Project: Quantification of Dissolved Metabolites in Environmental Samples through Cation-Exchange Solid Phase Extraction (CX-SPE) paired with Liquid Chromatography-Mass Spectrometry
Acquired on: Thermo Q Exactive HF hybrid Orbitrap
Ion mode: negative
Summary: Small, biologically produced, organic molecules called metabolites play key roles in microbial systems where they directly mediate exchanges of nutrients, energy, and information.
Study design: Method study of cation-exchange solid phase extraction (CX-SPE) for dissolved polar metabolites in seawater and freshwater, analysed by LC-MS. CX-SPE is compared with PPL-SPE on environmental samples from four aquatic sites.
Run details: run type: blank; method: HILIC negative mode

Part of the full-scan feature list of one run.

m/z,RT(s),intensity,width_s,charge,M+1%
149.046,420,1.6e5,9,-,-
96.056,420,1.6e5,13,-,-
146.071,420,1.5e5,12,-,-
198.078,420,1.4e5,10,-,-
97.040,420,1.3e5,12,-,-
108.056,420,1.3e5,24,-,-
134.071,420,1.3e5,12,-,-
121.040,420,1.2e5,11,-,-
160.062,420,1.1e5,4,-,-
67.029,420,1.1e5,14,-,-
200.094,420,1.1e5,13,-,-
161.082,420,1.1e5,16,-,-
116.024,420,1.0e5,13,-,-
84.019,420,1.0e5,8,-,-
216.089,420,1.0e5,10,-,-
125.035,420,1.0e5,15,-,-
225.089,420,9.0e4,15,-,-
191.093,420,8.9e4,11,-,-
174.067,420,7.9e4,8,-,-
146.035,420,7.5e4,14,-,-
104.024,420,7.4e4,9,-,-
164.082,420,7.3e4,8,-,-
135.055,420,7.1e4,17,-,-
164.046,420,7.1e4,8,-,-
158.072,420,7.0e4,10,-,-
193.073,420,6.9e4,7,-,-
76.987,420,6.9e4,16,-,-
135.030,420,6.7e4,15,-,-
152.046,420,6.7e4,23,-,-
204.089,420,6.6e4,11,-,-
140.046,420,6.4e4,10,-,-
138.030,420,6.3e4,7,-,-
188.093,420,6.2e4,14,-,-
79.029,420,6.2e4,21,-,-
123.019,420,6.1e4,9,-,-
228.089,420,6.0e4,16,-,-
148.062,420,5.7e4,28,-,-
201.089,420,5.5e4,18,-,-
95.060,420,5.4e4,11,-,-
94.040,420,5.4e4,8,-,-
230.105,420,5.2e4,19,-,-
94.004,420,4.8e4,15,-,-
117.045,420,4.8e4,13,-,-
154.061,420,4.5e4,20,-,-
285.271,420,4.4e4,11,-,-
214.109,420,4.3e4,6,-,-
178.062,420,4.2e4,11,-,-
348.870,420,3.6e4,10,-,-
88.039,420,3.5e4,15,-,-
251.105,420,3.5e4,8,-,-
210.059,421,1.7e5,29,-,-
133.059,421,8.2e4,13,-,-
61.003,421,8.1e4,4,-,-
61.998,421,8.0e4,24,-,-
212.130,421,6.1e4,10,-,-
176.082,421,4.9e4,16,-,-
180.077,421,3.7e4,13,-,-
161.045,422,1.5e5,17,-,-
136.991,422,8.1e4,105,-,-
68.024,422,5.1e4,11,-,-
227.347,422,4.7e4,8,-,-
243.088,422,3.8e4,8,-,-
90.009,423,2.3e5,13,-,-
172.062,423,1.9e5,9,-,-
144.056,423,1.8e5,11,-,-
162.078,423,1.4e5,16,-,-
89.013,423,1.2e5,12,-,-
119.024,423,9.7e4,12,-,-
69.008,423,9.3e4,14,-,-
156.056,423,8.6e4,8,-,-
165.077,423,7.8e4,15,-,-
211.074,423,6.5e4,9,-,-
115.029,423,5.7e4,12,-,-
243.100,423,5.5e4,21,-,-
240.089,423,5.1e4,21,-,-
176.057,423,5.1e4,9,-,-
150.030,423,5.1e4,9,-,-
155.035,423,4.4e4,9,-,-
227.105,423,3.7e4,8,-,-
229.084,423,3.6e4,5,-,-
122.035,424,2.5e5,4,-,-
61.115,424,1.9e5,38,-,-
93.008,424,1.5e5,11,-,-
227.093,424,9.8e4,57,-,-
160.051,424,9.2e4,13,-,-
61.027,424,8.1e4,43,-,-
212.874,424,6.1e4,31,-,-
170.101,424,5.5e4,78,-,-
212.132,425,7.3e4,77,-,-
151.062,425,6.0e4,16,-,-
139.050,425,5.6e4,14,-,-
84.044,425,4.9e4,24,-,-
84.027,425,4.8e4,28,-,-
116.034,425,4.4e4,16,-,-
99.044,425,4.2e4,154,-,-
117.091,425,3.5e4,7,-,-
120.019,426,5.0e4,16,-,-
111.008,426,3.8e4,10,-,-
197.999,427,1.2e5,9,-,-
188.057,427,5.7e4,15,-,-
